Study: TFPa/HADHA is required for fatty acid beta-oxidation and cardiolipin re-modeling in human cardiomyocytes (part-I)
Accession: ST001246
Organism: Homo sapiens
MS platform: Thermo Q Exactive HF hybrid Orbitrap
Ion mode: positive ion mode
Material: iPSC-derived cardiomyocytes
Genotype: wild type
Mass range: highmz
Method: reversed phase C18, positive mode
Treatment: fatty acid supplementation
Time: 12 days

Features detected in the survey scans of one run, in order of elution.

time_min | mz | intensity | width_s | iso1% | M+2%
5.17 | 1565.1712 | 3.4e5 | 2 | - | -
5.17 | 1569.6258 | 1.7e5 | 4 | - | -
5.17 | 1603.5950 | 1.6e5 | 4 | - | -
5.17 | 1593.1452 | 1.6e5 | 5 | - | -
5.17 | 1556.6120 | 1.6e5 | 2 | 129 | -
5.17 | 1565.6291 | 1.5e5 | 2 | 106 | -
5.17 | 1964.9013 | 1.4e5 | 4 | 68 | -
5.17 | 1941.9050 | 1.4e5 | 3 | 53 | -
5.17 | 1961.8829 | 1.3e5 | 2 | - | -
5.17 | 1997.8897 | 1.3e5 | 5 | - | -
5.17 | 1929.9092 | 1.2e5 | 3 | - | -
5.17 | 1952.9007 | 1.1e5 | 4 | - | -
5.17 | 1998.3807 | 1.1e5 | 6 | - | -
5.17 | 1560.3993 | 1.1e5 | 4 | 114 | -
5.17 | 1552.6059 | 1.1e5 | 2 | - | -
5.17 | 1953.4051 | 1.1e5 | 2 | - | -
5.17 | 1986.8848 | 1.0e5 | 5 | - | -
5.17 | 1618.6181 | 1.0e5 | 5 | - | -
5.17 | 1948.8852 | 9.7e4 | 2 | 142 | -
5.17 | 1978.8754 | 9.1e4 | 6 | - | -
5.17 | 1627.6013 | 8.7e4 | 7 | - | -
5.17 | 1938.9057 | 8.3e4 | 2 | - | -
5.17 | 1949.3973 | 7.8e4 | 4 | 178 | -
5.17 | 1541.6087 | 7.4e4 | 2 | - | -
5.17 | 1207.3643 | 7.2e4 | 4 | 118 | -
5.17 | 1928.3813 | 7.1e4 | 2 | - | -
5.17 | 1573.6077 | 7.0e4 | 2 | 153 | -
5.17 | 1543.5964 | 6.9e4 | 3 | - | -
5.17 | 1937.3919 | 6.9e4 | 4 | 114 | -
5.17 | 1916.8988 | 6.7e4 | 2 | 107 | -
5.17 | 1969.8765 | 6.6e4 | 2 | 170 | -
5.17 | 1958.8783 | 6.3e4 | 2 | - | -
5.17 | 1956.3795 | 5.2e4 | 2 | - | -
5.17 | 1241.3308 | 5.0e4 | 2 | - | -
5.17 | 1231.3236 | 4.8e4 | 2 | - | -
5.17 | 1544.6175 | 1.4e5 | 3 | - | -
5.18 | 1554.6369 | 9.3e4 | 3 | 67 | -
5.18 | 1224.8418 | 5.5e4 | 2 | - | -
5.19 | 1546.6434 | 1.5e5 | 3 | 70 | 60
5.19 | 1617.1140 | 1.3e5 | 5 | - | -
5.19 | 1279.7842 | 1.3e5 | 4 | - | -
5.19 | 1593.6169 | 1.1e5 | 5 | 67 | -
5.19 | 1586.6101 | 9.4e4 | 3 | - | -
5.19 | 1598.6131 | 9.2e4 | 2 | - | -
5.19 | 1620.0840 | 9.2e4 | 2 | - | -
5.19 | 1966.4131 | 9.1e4 | 2 | - | -
5.19 | 1976.9020 | 8.3e4 | 5 | - | -
5.19 | 1561.6149 | 8.1e4 | 1 | - | -
5.19 | 1534.6522 | 7.6e4 | 2 | - | -
5.19 | 1976.3937 | 7.6e4 | 4 | 100 | -
5.19 | 1989.3938 | 7.5e4 | 3 | - | -
5.19 | 1946.9122 | 7.2e4 | 3 | - | -
5.19 | 1634.6074 | 6.8e4 | 5 | - | -
5.19 | 1649.0781 | 6.7e4 | 2 | - | -
5.19 | 1667.1055 | 5.9e4 | 3 | - | -
5.19 | 1232.3280 | 5.8e4 | 7 | - | -
5.19 | 1650.5914 | 5.4e4 | 5 | - | -
5.19 | 1981.3831 | 5.1e4 | 2 | - | -
5.19 | 1460.1425 | 2.1e5 | 4 | 93 | 40
5.19 | 1546.1438 | 2.0e5 | 2 | - | -
5.19 | 1558.6493 | 1.9e5 | 2 | 57 | -
5.19 | 1536.3951 | 1.4e5 | 3 | 98 | -
5.19 | 1570.6470 | 1.2e5 | 4 | 88 | 73
5.19 | 1604.6138 | 1.2e5 | 5 | 79 | -
5.19 | 1617.6200 | 1.0e5 | 4 | - | -
5.19 | 1613.6169 | 8.8e4 | 6 | - | -
5.19 | 1567.6436 | 8.4e4 | 3 | 121 | -
5.19 | 1220.8352 | 8.1e4 | 3 | 86 | -
5.19 | 1203.8452 | 7.9e4 | 2 | - | -
5.19 | 1596.6271 | 7.7e4 | 4 | - | -
5.19 | 1954.9207 | 7.6e4 | 4 | - | -
5.19 | 1628.5999 | 7.4e4 | 6 | 113 | -
5.19 | 1647.1224 | 7.3e4 | 2 | - | -
5.19 | 1967.9087 | 6.9e4 | 2 | - | -
5.19 | 1623.1087 | 6.3e4 | 2 | - | -
5.19 | 1688.1047 | 5.6e4 | 2 | - | -
5.19 | 1213.8313 | 5.5e4 | 3 | - | -
5.19 | 1230.8410 | 4.6e4 | 4 | - | -
5.19 | 1355.8143 | 3.6e4 | 4 | - | -
5.20 | 1229.3378 | 6.2e4 | 5 | 94 | -
5.20 | 1208.8303 | 6.1e4 | 3 | - | -
5.20 | 1215.8384 | 5.4e4 | 2 | - | -
5.21 | 1728.1387 | 1.6e5 | 2 | - | -
5.21 | 1751.1210 | 8.3e4 | 2 | 120 | -
5.21 | 1666.1354 | 8.0e4 | 2 | - | -
5.21 | 1208.3727 | 6.7e4 | 2 | - | -
5.21 | 1609.1655 | 4.1e5 | 2 | 108 | -
5.21 | 1703.1338 | 4.0e5 | 3 | 115 | -
5.21 | 1658.1614 | 3.9e5 | 2 | 57 | -
5.21 | 1283.7951 | 3.7e5 | 3 | 66 | 30
5.21 | 1628.1980 | 3.2e5 | 5 | 100 | -
5.21 | 1729.1481 | 3.1e5 | 3 | 83 | 82
5.21 | 1680.1429 | 2.9e5 | 2 | 78 | 63
5.21 | 1654.2230 | 2.2e5 | 2 | 115 | -
5.21 | 1669.1696 | 1.9e5 | 2 | - | -
5.21 | 1656.1196 | 1.9e5 | 3 | - | -
5.21 | 1633.1431 | 1.7e5 | 4 | 80 | -
5.21 | 1804.1653 | 1.5e5 | 2 | 115 | -
5.21 | 1243.7995 | 1.5e5 | 4 | 80 | -
5.21 | 1678.1139 | 1.2e5 | 3 | - | -
